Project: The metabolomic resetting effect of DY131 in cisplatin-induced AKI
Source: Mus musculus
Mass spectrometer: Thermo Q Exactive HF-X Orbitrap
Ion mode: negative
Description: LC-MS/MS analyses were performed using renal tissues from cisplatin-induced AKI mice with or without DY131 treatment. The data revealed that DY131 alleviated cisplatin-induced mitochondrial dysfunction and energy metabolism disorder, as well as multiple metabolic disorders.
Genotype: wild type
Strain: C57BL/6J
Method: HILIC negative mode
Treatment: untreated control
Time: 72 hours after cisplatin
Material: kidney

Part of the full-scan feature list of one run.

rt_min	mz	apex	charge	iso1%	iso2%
2.90	135.049	4.1e5	-	-	-
2.90	984.590	3.8e5	-	-	-
2.90	986.606	2.5e5	-	-	-
2.91	792.577	3.6e6	1	51	16
2.91	328.078	2.1e6	1	17	-
2.91	714.506	1.2e6	1	38	26
2.91	331.077	5.3e5	-	-	-
2.91	153.029	3.6e5	-	-	-
2.91	361.125	3.1e5	-	-	-
2.91	182.045	2.6e5	-	-	-
2.93	243.061	1.1e8	1	9	1
2.93	487.130	7.9e6	1	19	4
2.93	303.083	7.9e6	1	13	-
2.93	110.024	7.6e6	-	-	-
2.93	111.019	7.0e6	1	4	-
2.93	200.056	3.4e6	-	-	-
2.93	306.057	2.6e6	1	8	-
2.93	152.034	2.3e6	-	-	-
2.93	140.034	1.8e6	-	-	-
2.93	122.023	8.8e5	-	-	-
2.93	976.622	7.8e5	1	60	-
2.93	82.029	5.8e5	-	-	-
2.93	958.576	5.0e5	1	61	-
2.93	108.044	2.8e5	-	-	-
2.93	378.117	2.6e5	-	-	-
2.94	124.039	3.9e5	-	-	-
2.94	211.108	3.4e5	-	-	-
2.94	94.029	3.1e5	-	-	-
2.96	119.034	1.5e6	-	-	-
2.96	201.024	5.4e5	-	-	-
2.96	325.065	4.1e5	-	-	-
2.97	217.002	1.5e6	1	6	-
2.97	723.478	5.2e5	2	80	-
2.99	279.038	2.0e7	1	10	30
3.00	192.958	3.0e5	-	-	-
3.03	483.273	7.2e5	1	31	-
3.03	768.532	4.8e5	1	53	-
3.03	840.529	2.4e5	-	-	-
3.05	226.012	7.4e5	-	-	-
3.05	337.123	6.8e5	-	-	-
3.05	112.050	2.8e5	-	-	-
3.06	134.599	7.5e5	-	-	-
3.06	326.110	7.3e5	-	-	-
3.06	266.089	4.4e5	-	-	-
3.06	228.009	2.8e5	-	-	-
3.08	135.030	2.2e8	1	5	-
3.08	171.007	2.1e7	1	7	31
3.08	92.024	5.7e6	-	-	-
3.09	162.022	2.5e5	-	-	-
3.09	244.931	2.5e5	-	-	-
3.11	302.066	7.3e7	1	11	33
3.11	166.017	2.9e6	-	-	-
3.11	226.995	1.6e6	-	-	-
3.11	329.085	4.3e5	-	-	-
3.11	208.985	3.2e5	-	-	-
3.12	134.046	1.5e7	-	-	-
3.12	152.001	8.9e6	1	4	5
3.12	229.047	8.8e6	1	8	33
3.12	213.016	3.2e6	-	-	-
3.12	215.013	1.0e6	-	-	-
3.12	130.888	3.8e5	-	-	-
3.14	92.927	1.9e6	-	-	-
3.14	170.023	1.8e6	-	-	-
3.14	94.924	1.3e6	-	-	-
3.14	144.869	1.1e6	-	-	-
3.14	146.866	1.0e6	-	-	-
3.14	142.997	7.6e5	-	-	-
3.14	108.901	6.8e5	-	-	-
3.14	110.898	4.2e5	-	-	-
3.15	128.891	3.1e5	-	-	-
3.18	140.975	5.6e5	-	-	-
3.18	193.978	3.2e5	-	-	-
3.18	385.222	2.7e5	1	26	-
3.20	173.985	7.5e5	-	-	-
3.20	87.971	2.7e5	-	-	-
3.21	196.027	1.1e6	-	-	-
3.21	236.092	5.6e5	-	-	-
3.21	321.094	4.2e5	-	-	-
3.21	148.862	3.4e5	-	-	-
3.21	129.996	3.0e5	-	-	-
3.23	222.026	5.2e6	-	-	-
3.23	329.190	8.9e5	1	16	-
3.23	117.018	7.9e5	-	-	-
3.23	221.029	7.9e5	-	-	-
3.23	186.112	5.1e5	-	-	-
3.23	172.020	5.1e5	-	-	-
3.23	224.022	4.7e5	-	-	-
3.23	237.090	3.3e5	-	-	-
3.23	258.002	2.5e5	-	-	-
3.24	135.970	9.1e5	-	-	-
3.24	192.958	2.8e5	-	-	-
3.24	149.995	2.8e5	-	-	-
3.27	208.027	1.2e6	-	-	-
3.27	737.536	5.5e5	1	41	44
3.27	326.110	3.3e5	-	-	-
3.27	735.522	2.6e5	1	48	-
3.29	155.000	1.0e6	-	-	-
3.29	181.036	5.6e5	-	-	-
3.29	240.033	2.9e5	-	-	-
3.30	276.071	2.5e5	-	-	-
3.32	98.023	4.3e7	1	4	1
3.32	761.581	1.8e6	1	43	-
3.32	217.002	1.6e6	1	7	-
3.32	202.107	1.2e6	-	-	-
3.32	141.016	9.3e5	-	-	-
3.32	759.566	8.3e5	1	46	-
3.32	201.024	4.9e5	-	-	-
3.32	592.364	4.4e5	2	91	-
3.32	94.980	4.1e5	-	-	-
3.32	800.590	3.4e5	1	47	-
3.32	244.154	3.2e5	-	-	-
3.32	180.027	2.7e5	-	-	-
3.33	245.012	6.9e6	1	9	4
3.33	111.019	2.3e6	-	-	-
3.33	87.007	1.2e6	-	-	-
3.33	137.985	1.1e6	-	-	-
3.33	112.039	2.8e5	-	-	-
3.35	206.081	3.1e6	1	11	-
3.35	112.050	3.1e5	-	-	-
3.35	256.013	2.7e5	-	-	-
3.36	113.023	5.6e5	-	-	-
3.36	356.219	4.1e5	-	-	-
3.38	871.690	5.6e5	1	47	-
3.38	869.675	4.2e5	1	71	-
3.39	172.097	3.8e6	-	-	-
3.39	95.951	3.7e5	-	-	-
3.39	196.047	2.8e5	-	-	-
3.41	157.035	3.4e7	1	4	-
3.41	114.030	3.2e6	-	-	-
3.41	97.003	2.0e6	-	-	-
3.41	162.041	1.5e6	1	8	-
3.41	140.009	3.6e5	-	-	-
3.41	337.062	2.5e5	-	-	-
3.44	204.066	5.5e6	-	-	-
3.44	103.039	3.5e6	1	4	-
3.44	220.064	7.6e5	-	-	-
3.44	160.075	5.9e5	-	-	-
3.44	859.604	3.3e5	1	60	-
3.45	192.065	6.8e6	-	-	-
3.45	188.034	1.2e6	1	10	-
3.45	144.044	6.9e5	-	-	-
3.45	109.051	2.6e5	-	-	-
3.47	800.590	2.5e5	-	-	-
3.48	761.581	6.9e6	1	43	10
3.48	759.566	3.1e6	1	48	-
3.48	687.542	5.2e5	1	45	-
3.48	170.081	3.3e5	-	-	-
3.48	685.530	2.7e5	1	51	-
3.51	139.984	1.0e7	-	-	-
3.51	141.979	8.5e5	-	-	-
3.51	181.050	3.6e5	-	-	-
3.53	626.345	1.6e6	1	32	8
3.53	129.018	8.5e5	-	-	-
3.54	602.346	1.3e6	1	32	16
3.56	178.050	1.8e7	1	9	-
3.56	223.081	1.5e6	-	-	-
3.56	163.060	4.5e5	-	-	-
3.56	528.309	2.4e5	-	-	-
3.57	909.549	3.2e6	1	54	21
3.57	183.082	9.5e5	-	-	-
3.57	192.032	6.2e5	-	-	-
3.57	506.325	2.5e5	-	-	-
3.59	885.550	9.2e6	1	47	17
3.59	172.097	1.7e6	-	-	-
3.59	273.007	4.4e5	-	-	-
3.59	188.092	4.0e5	-	-	-
3.60	881.519	2.6e6	1	53	-
3.60	578.345	2.0e6	1	29	-
3.60	117.055	9.1e5	-	-	-
3.60	216.124	4.7e5	-	-	-
3.60	504.310	4.3e5	-	-	-
3.60	224.165	3.1e5	-	-	-
3.62	101.023	3.1e6	1	5	-
3.62	857.520	2.1e6	1	48	19
3.62	524.278	1.7e6	1	30	-
3.62	135.049	3.5e5	-	-	-
3.62	462.298	3.0e5	-	-	-
3.62	115.039	2.8e5	-	-	-
3.64	500.277	2.7e6	1	28	-
3.64	834.528	1.6e6	1	50	25
3.64	832.513	2.6e5	-	-	-
3.65	158.081	5.5e6	1	8	-
3.65	810.530	4.5e6	1	46	16
3.65	806.495	8.9e5	1	44	-
3.65	808.509	5.0e5	1	44	-
3.65	861.547	3.7e5	-	-	-
3.65	231.077	3.0e5	-	-	-
3.65	436.283	2.9e5	1	25	-
3.67	582.377	7.0e6	1	31	7
3.67	190.053	2.3e6	1	5	-
3.67	508.340	1.4e6	1	29	-
3.67	782.498	1.3e6	1	52	17
3.68	580.361	1.7e6	1	27	-
3.68	506.325	3.7e5	-	-	-
3.68	833.519	2.6e5	-	-	-
3.70	568.362	2.6e5	-	-	-
3.71	156.066	2.7e6	-	-	-
3.71	578.344	1.4e6	-	-	-
3.71	786.528	4.2e5	1	41	-
3.71	504.310	2.7e5	-	-	-
